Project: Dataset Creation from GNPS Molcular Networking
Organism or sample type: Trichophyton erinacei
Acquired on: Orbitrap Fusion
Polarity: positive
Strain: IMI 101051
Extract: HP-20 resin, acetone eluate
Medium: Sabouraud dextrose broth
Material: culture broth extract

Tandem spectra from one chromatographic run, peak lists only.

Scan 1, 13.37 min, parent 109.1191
strong (>30%): 67.0001
medium (5-30%): 81.0190

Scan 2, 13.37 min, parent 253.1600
strong (>30%): 235.1691
medium (5-30%): 109.1061 127.1681 147.1111 189.1451 191.1910 193.1691 217.2021
weak (<5%): 137.1161 165.1211 175.1481 236.1531

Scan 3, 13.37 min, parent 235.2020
strong (>30%): 147.0911 217.1241
medium (5-30%): 109.0811 125.0690 145.1051 149.1320 159.0180 165.1551 175.1301 189.1881 193.0970 199.1271 207.0701 218.0791

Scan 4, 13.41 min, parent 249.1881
strong (>30%): 205.1770 221.1380 222.0701
medium (5-30%): 148.1681 161.9600 193.8730 222.8480 231.9410 245.0210

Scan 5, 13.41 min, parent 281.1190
strong (>30%): 225.0260 251.1391
medium (5-30%): 195.0451 207.1011 208.0730 222.1381 225.9390 235.1121 237.0390 238.0841 252.1181 253.1100 254.0621 263.0991

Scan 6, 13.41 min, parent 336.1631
strong (>30%): 171.0931
medium (5-30%): 120.0610 143.1121 166.0401 189.1361 223.1061 318.1051
weak (<5%): 290.0621

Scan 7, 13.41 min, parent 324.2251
strong (>30%): 211.2021 296.2021
medium (5-30%): 212.1201 297.1781

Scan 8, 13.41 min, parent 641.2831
strong (>30%): 476.2881 613.3260 622.1801 623.1720
medium (5-30%): 333.1440 368.2951 494.2480 496.7910 527.2491 595.1921 596.3290 604.1071 612.3441 624.1201

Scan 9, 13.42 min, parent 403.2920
strong (>30%): 301.2461 329.2201 386.2220
medium (5-30%): 273.1801 302.2591 318.1271 330.1720 387.1480
weak (<5%): 385.2131

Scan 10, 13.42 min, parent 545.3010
strong (>30%): 516.3710 526.2330 527.2081
medium (5-30%): 399.1831 415.1090 430.1990 432.3430 459.1411 479.5451 499.2601 500.3260 517.2581 522.9131 528.2291

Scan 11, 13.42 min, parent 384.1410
strong (>30%): 309.1160 336.0890 366.1080
medium (5-30%): 261.0650 291.0820 310.0890 327.1281 328.1300 337.0920 340.0910 367.0920
weak (<5%): 338.1230

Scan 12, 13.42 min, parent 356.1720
strong (>30%): 241.0731 242.1121 243.0721 253.9871 257.1181 263.0770 271.1291 310.1220 326.1511 327.2390 329.0191 337.0311 338.2031 339.1320

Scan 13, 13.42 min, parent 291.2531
strong (>30%): 245.1661 263.0551
medium (5-30%): 166.2181 223.1100 234.1760 235.1010 246.0070 264.0591 273.1610 281.1301
weak (<5%): 206.9691 236.1391 247.2361

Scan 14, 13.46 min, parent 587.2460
strong (>30%): 542.3531 558.1750 559.1801 560.2510 568.1901 569.1800 570.2480
medium (5-30%): 431.1580 522.2480 540.1570 543.2050 550.1130 552.1530 579.2460

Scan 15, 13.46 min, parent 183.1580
strong (>30%): 138.1301 155.1360
medium (5-30%): 127.1171 139.1191 156.0991

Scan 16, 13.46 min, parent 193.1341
strong (>30%): 165.0511 166.0601 175.1331
medium (5-30%): 70.0290 105.0750 107.0770 119.1230 133.0701 134.1551 138.0570 151.0280 152.0351 164.1320 176.1010

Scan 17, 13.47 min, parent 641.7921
strong (>30%): 633.2731
medium (5-30%): 283.3170 492.3250 580.2791 589.2490 622.6960 623.8781 632.5731 634.1591
weak (<5%): 382.1590 459.4231 545.6660 558.2930 585.0730

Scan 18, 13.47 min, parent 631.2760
strong (>30%): 516.1780 586.2991 603.2781 612.1810 613.2190 614.2421
medium (5-30%): 359.2621 505.1571 515.2040 556.2361 587.3080 595.3541 602.0790 622.1520

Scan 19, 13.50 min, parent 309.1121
strong (>30%): 281.0760
medium (5-30%): 261.0681 282.0381 299.0891
weak (<5%): 300.1211

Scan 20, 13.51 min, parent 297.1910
strong (>30%): 186.0551 212.0531 251.2191 269.1460 270.0540 279.1391
medium (5-30%): 163.0740 180.1571 184.0350 226.0541 229.1010 252.0950 268.1611 280.1490

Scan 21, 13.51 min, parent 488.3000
strong (>30%): 460.2610
medium (5-30%): 375.1811 443.2401 461.2430 470.2240

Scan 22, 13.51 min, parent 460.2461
strong (>30%): 375.1241 386.2090 443.2401
medium (5-30%): 245.1960 273.2060 313.2041 347.1750 376.1900 387.2361 415.2321 442.2780 444.2220

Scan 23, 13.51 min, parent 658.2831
strong (>30%): 443.1891 514.0251 544.0240 612.0891 621.9750 629.3490 630.3051 639.1871 640.1830 641.1760
medium (5-30%): 386.0190 559.2250 584.2681 613.2500

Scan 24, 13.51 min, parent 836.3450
strong (>30%): 399.1841 456.2141 666.3200
medium (5-30%): 286.1311 400.0800 438.1451 457.2381 551.1960 667.2690 703.2910 721.3060 722.2621 723.2640 739.3531

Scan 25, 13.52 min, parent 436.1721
strong (>30%): 390.2151 391.2360 407.1861 408.1631 409.2471 417.1811 418.1351 419.0970
medium (5-30%): 237.0191 321.0491 388.1501 389.1811 393.1521 406.1320

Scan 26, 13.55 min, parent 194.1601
strong (>30%): 138.0720 148.0961 176.0941
medium (5-30%): 149.0670 167.1490

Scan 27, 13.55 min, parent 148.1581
strong (>30%): 107.0881 131.0721 133.1370
medium (5-30%): 78.9061 105.0981 106.0360 108.0381 119.0681 121.0610 132.0951

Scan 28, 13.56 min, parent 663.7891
strong (>30%): 655.2791
medium (5-30%): 221.0460 371.1931 375.4170 563.0851 588.7550 611.2541 620.7250 637.4330 654.2881
weak (<5%): 381.9691

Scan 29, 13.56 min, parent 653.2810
strong (>30%): 634.2751 635.2051 636.2200
medium (5-30%): 465.2490 467.3000 507.1091 521.1661 537.2220 563.2191 578.1851 616.2651 617.4330 624.2100 626.2391

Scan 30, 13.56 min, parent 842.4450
strong (>30%): 824.3880 825.3870
medium (5-30%): 601.2761 627.3290 711.3361 714.3671 729.3540 740.3990 797.3730 814.4110 815.3751
weak (<5%): 672.3290 715.3791 730.3570

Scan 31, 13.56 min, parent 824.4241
strong (>30%): 449.1920 490.2581 506.1950 507.2171 566.3011 609.2711 637.2430 696.3351 711.3331 712.4161 796.3801 797.3641 806.4310 807.3661

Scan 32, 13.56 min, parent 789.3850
strong (>30%): 601.3090
medium (5-30%): 488.2220 573.3320 574.3051 602.3110

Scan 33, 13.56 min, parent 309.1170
strong (>30%): 281.0940
medium (5-30%): 261.0861 282.0780 299.1060

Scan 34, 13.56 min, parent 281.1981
strong (>30%): 225.1090 251.0870 253.1191
medium (5-30%): 162.0081 195.1181 196.0561 207.1211 208.1110 209.1181 226.0961 235.1421 237.0991 252.0780 263.1320

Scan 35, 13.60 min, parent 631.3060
strong (>30%): 505.1320 603.2271 612.2460 613.2551 614.4051
medium (5-30%): 517.0710 518.1900 540.5051 585.1461 595.1041 600.2300 602.3121 621.9421 622.9690

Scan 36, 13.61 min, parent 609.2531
strong (>30%): 562.2151 590.2711 591.2761
medium (5-30%): 348.2370 443.1461 461.1281 462.1671 495.2950 563.2371 564.2541 565.2670 580.3151 581.1841 592.2820

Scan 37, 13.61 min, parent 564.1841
strong (>30%): 302.1341 417.1211 518.1401 536.1711 546.1500
medium (5-30%): 245.0711 274.0390 284.0940 320.0871 399.1121 519.1411 535.5001 537.1600 547.1750

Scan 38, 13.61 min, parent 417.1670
strong (>30%): 245.0671 302.0930 345.1341 389.1431
medium (5-30%): 203.0371 303.0031 346.1200 371.1271 390.0441 399.1501

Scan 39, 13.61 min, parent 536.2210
strong (>30%): 417.0721 519.1780
medium (5-30%): 371.0611 388.9751 418.0831 518.1561 520.0571
weak (<5%): 372.1211 491.1911

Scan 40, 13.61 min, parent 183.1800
strong (>30%): 155.1561
medium (5-30%): 127.0881 139.1530 156.1090
weak (<5%): 69.9911

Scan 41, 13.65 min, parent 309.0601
strong (>30%): 281.0910
medium (5-30%): 261.0930 282.0340 299.1251

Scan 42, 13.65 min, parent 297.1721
strong (>30%): 201.0911 212.0581 251.2971 261.0720 269.1001 270.1221 279.1050
medium (5-30%): 86.0900 138.0441 198.0900 229.0491 241.0980 268.1041 280.3430

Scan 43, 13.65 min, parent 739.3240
strong (>30%): 302.1511 353.2141 381.1691 410.2121 438.2201 569.2651
medium (5-30%): 354.2531 359.1501 382.1100 420.1960 439.2450 551.2291 570.3071 626.2390

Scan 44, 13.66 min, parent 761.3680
strong (>30%): 353.1781 381.1561
medium (5-30%): 354.1201 382.1841 551.1671 552.1390 733.3580 744.2401
weak (<5%): 494.5341 648.3481 743.2530

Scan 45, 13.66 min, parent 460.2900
strong (>30%): 375.1541 386.2440 443.2521 444.2720
medium (5-30%): 188.0931 245.0851 273.1561 274.0991 341.0681 347.1831 376.1221 387.2631 415.2180 442.2121

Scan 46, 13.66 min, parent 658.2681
strong (>30%): 546.0640 629.1821 630.4111 639.2801 640.2271 641.2731
medium (5-30%): 453.1400 458.0890 460.0521 470.6920 488.0611 599.2420 621.1121 631.2781

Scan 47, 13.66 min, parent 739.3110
strong (>30%): 302.1511 353.2041 381.2131 410.2440 438.2170 569.2031
medium (5-30%): 303.1941 354.1680 359.1241 382.1790 420.1460 439.1951 551.2731 570.2350

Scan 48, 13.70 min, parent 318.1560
strong (>30%): 233.0991 261.1281
medium (5-30%): 234.0461 262.1131 273.1131
weak (<5%): 120.0830

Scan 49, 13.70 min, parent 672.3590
strong (>30%): 644.3281 654.3301 655.3030
medium (5-30%): 318.1190 431.2131 457.2420 488.1701 502.2490 541.1730 559.2271 560.2350 601.3431 627.2801 645.3500

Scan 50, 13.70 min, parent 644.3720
strong (>30%): 457.2081 514.1901 570.2571 601.2681 627.3051
medium (5-30%): 429.2420 515.2560 542.2950 559.2781 571.1980 573.3860 599.3251 602.3331 628.2780

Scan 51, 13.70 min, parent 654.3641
strong (>30%): 377.0981 449.0970 496.1950 507.2811 626.3110 636.2940 637.2800
medium (5-30%): 467.2780 506.2641 508.2941 524.2280 541.1500 625.3301 627.2820

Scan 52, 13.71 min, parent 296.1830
strong (>30%): 211.1021 228.1681 251.1651 266.9631 268.0741 277.1031 278.0461 279.1130
medium (5-30%): 138.0891 223.0300 226.9900 237.1130 240.9301 254.1251

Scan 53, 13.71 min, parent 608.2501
strong (>30%): 562.2411 590.2711
medium (5-30%): 348.1380 443.1730 461.1560 482.1351 496.1381 563.2541 571.4410 579.1201 580.3141 581.0970 589.1730 591.1590

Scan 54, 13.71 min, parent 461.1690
strong (>30%): 374.1721 433.2071 443.1121
medium (5-30%): 201.1890 298.1060 323.1190 346.1440 375.2161 415.2261 434.1090 444.2200
weak (<5%): 299.2681

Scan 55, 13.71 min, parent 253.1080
strong (>30%): 166.0711 207.1281
medium (5-30%): 167.0221 235.1090

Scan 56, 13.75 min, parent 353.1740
strong (>30%): 240.1290
medium (5-30%): 154.1641 268.1080 335.1831
weak (<5%): 241.1421

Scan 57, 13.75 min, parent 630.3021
strong (>30%): 387.2391 559.1720 584.2401 585.3050 603.1761 612.3461 613.1730
medium (5-30%): 414.1171 483.1911 484.0051 569.2200 582.4241 595.2271 602.2670

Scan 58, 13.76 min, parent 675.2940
strong (>30%): 647.2940 657.1840 658.3411
medium (5-30%): 422.1410 480.1471 533.1421 542.5001 562.4171 576.0190 584.1710 602.5120 639.2621 648.2961 649.1360

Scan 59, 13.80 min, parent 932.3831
strong (>30%): 495.2230 552.2491 762.3250
medium (5-30%): 382.2111 496.2391 551.3130 553.2480 703.3281 721.3361 722.3011 763.3720 819.2530 914.3181
weak (<5%): 896.3860

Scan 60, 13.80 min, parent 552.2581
strong (>30%): 212.2111 382.1880 534.1580
medium (5-30%): 266.1611 381.2030 383.2310 438.0661 495.1981 496.0951 523.2430 535.0051
weak (<5%): 213.0481 248.1271 494.1081

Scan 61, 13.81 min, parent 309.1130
strong (>30%): 281.1300
medium (5-30%): 261.0791 282.0431 299.0911
weak (<5%): 300.0551

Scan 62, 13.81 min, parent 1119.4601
strong (>30%): 739.3271
medium (5-30%): 353.2170 381.2321 438.1761 569.2690 740.3381 761.3680 818.3821

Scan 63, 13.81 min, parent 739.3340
strong (>30%): 302.1441 353.1790 381.1981 438.2210 569.2250
medium (5-30%): 354.1301 359.2601 410.2521 411.2551 420.2050 439.1541 551.2621 570.2090 626.2070

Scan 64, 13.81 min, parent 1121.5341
strong (>30%): 739.3330 740.3171
medium (5-30%): 353.2251 381.1851 382.1331 438.2180 741.3461 761.2900 762.3671 819.2861 1102.4720
weak (<5%): 734.4271

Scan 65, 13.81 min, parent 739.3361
strong (>30%): 302.1671 353.2381 410.2341 438.2121 569.2660 570.3461
medium (5-30%): 303.1260 359.2001 381.2661 411.1760 439.2930 551.2731 552.2571 664.1871

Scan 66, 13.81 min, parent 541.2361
strong (>30%): 523.2040 524.1221
medium (5-30%): 331.2180 397.3011 496.1880 498.2151 504.0031 506.3101 510.1330 512.2470 513.2350 514.1470 522.2300
weak (<5%): 426.0941

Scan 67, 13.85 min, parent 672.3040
strong (>30%): 644.3511 654.3311
medium (5-30%): 318.0891 403.2440 431.2581 457.2021 488.2211 502.2150 559.2640 601.2341 627.2991 645.3391 655.2420
weak (<5%): 599.3651

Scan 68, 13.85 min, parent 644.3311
strong (>30%): 457.2431 514.2671 559.2411 570.2810 571.2090 599.2711 601.2581 627.3271 628.3441
medium (5-30%): 429.3921 515.1030 542.3491 573.1981 626.1100

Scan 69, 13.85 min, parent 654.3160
strong (>30%): 377.0561 396.1840 449.1121 467.2490 496.2201 506.2241 507.2701 611.2081 626.3331 627.2480 636.3221 637.3521
medium (5-30%): 336.0660 497.1901

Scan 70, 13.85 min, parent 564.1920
strong (>30%): 302.1171 399.1021 518.1870 519.1180 536.2261 546.1771
medium (5-30%): 245.0691 274.1360 284.1060 320.1001 400.1490 417.1160 537.1981 547.2271

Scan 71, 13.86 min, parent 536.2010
strong (>30%): 417.1171 518.2010 519.1931
medium (5-30%): 235.1371 371.1291 372.1911 389.1611 418.1320 490.1591 520.1710
weak (<5%): 473.0961

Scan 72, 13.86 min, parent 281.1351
strong (>30%): 235.1181
medium (5-30%): 120.1171 166.0941 236.0691 263.1031

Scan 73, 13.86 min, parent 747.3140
strong (>30%): 634.2391 711.2961 718.2950 719.3401 720.3411 729.2980
medium (5-30%): 454.1690 614.5140 616.1071 627.3100 632.1981 712.2241 728.3021 730.3530

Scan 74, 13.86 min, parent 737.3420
strong (>30%): 467.2180 468.2570 482.2491 550.2900 663.2790
medium (5-30%): 352.1660 437.2460 438.0061 549.1960 551.2761 652.3280 664.4221 719.4171 720.3221

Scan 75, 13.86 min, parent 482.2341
strong (>30%): 369.2601 436.2301 454.2610 464.1460
medium (5-30%): 197.1570 323.9240 367.0670 368.1920 370.2981 385.1920 410.0340 437.2820 455.2430 465.1561

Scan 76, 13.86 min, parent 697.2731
strong (>30%): 581.1650 599.2010 653.2620 661.1690 668.1611 669.3011 678.3271 679.2731 680.2350 688.2970
medium (5-30%): 583.2651 624.2740 639.8311 670.3571

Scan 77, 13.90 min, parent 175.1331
strong (>30%): 81.0321 105.1061 119.1401 133.1421 147.1490
medium (5-30%): 93.1071 95.0521

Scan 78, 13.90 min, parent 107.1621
strong (>30%): 79.0681
medium (5-30%): 91.0091
weak (<5%): 80.0051

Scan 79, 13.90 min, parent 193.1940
strong (>30%): 105.1201 175.1471
medium (5-30%): 87.0481 107.1001 119.1151 133.1141 135.1331

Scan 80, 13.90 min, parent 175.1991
strong (>30%): 105.0731 119.1351 133.0721 147.0901
medium (5-30%): 81.0231 93.0711 95.0631 107.0941 120.0411 134.0511

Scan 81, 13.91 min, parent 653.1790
strong (>30%): 634.1680 635.2731 636.4131
medium (5-30%): 435.2310 489.2080 521.2000 539.2341 577.2321 587.2661 609.6241 610.2580 624.1981 625.1691 626.2610

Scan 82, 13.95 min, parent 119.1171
strong (>30%): 91.0261

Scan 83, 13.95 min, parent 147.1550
strong (>30%): 105.1021 119.0851
medium (5-30%): 120.0680

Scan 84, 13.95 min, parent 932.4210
strong (>30%): 495.2641 552.2541 762.3391
medium (5-30%): 382.2261 496.2081 553.2930 703.2631 721.2911 722.2831 763.3670 819.3921 914.3591
weak (<5%): 665.2740 818.3620

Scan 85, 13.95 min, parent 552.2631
strong (>30%): 212.1491 382.2121 534.2430
medium (5-30%): 213.0690 248.0840 364.1421 381.1400 383.2281 438.1511 439.2570 494.1871 495.2050 496.2391 535.1640

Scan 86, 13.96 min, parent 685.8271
strong (>30%): 677.3310
medium (5-30%): 338.1631 416.1120 426.0690 484.1481 514.3231 531.2320 549.3500 602.4171 606.1130 633.0981 647.6351 655.2530 668.1891

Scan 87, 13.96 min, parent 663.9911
strong (>30%): 655.3630
medium (5-30%): 206.0331 227.9250 307.0390 327.2000 338.0981 350.0131 470.6690 565.0981 611.2340 618.3700 633.7690 646.0881 656.0840

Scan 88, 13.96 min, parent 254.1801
strong (>30%): 155.0851 185.1390 209.1630
medium (5-30%): 86.0250 140.1221 141.1261 183.1021 210.1281 226.2050 237.1241
weak (<5%): 156.1191 186.0840

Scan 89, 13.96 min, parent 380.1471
strong (>30%): 352.2521
medium (5-30%): 237.1511 249.9860 265.1551 305.1700 318.1951 334.1291 335.0621 336.0481 351.0480 353.0911 361.2541 362.0991 362.9371

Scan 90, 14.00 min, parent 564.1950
strong (>30%): 302.0951 399.1021 518.1841 519.1591 536.2090 546.1620
medium (5-30%): 245.1041 274.1001 284.0870 320.0231 400.1861 417.1351 537.1951 547.1910

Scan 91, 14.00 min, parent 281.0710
strong (>30%): 235.1300
medium (5-30%): 120.1491 166.0581 236.0620 263.0341
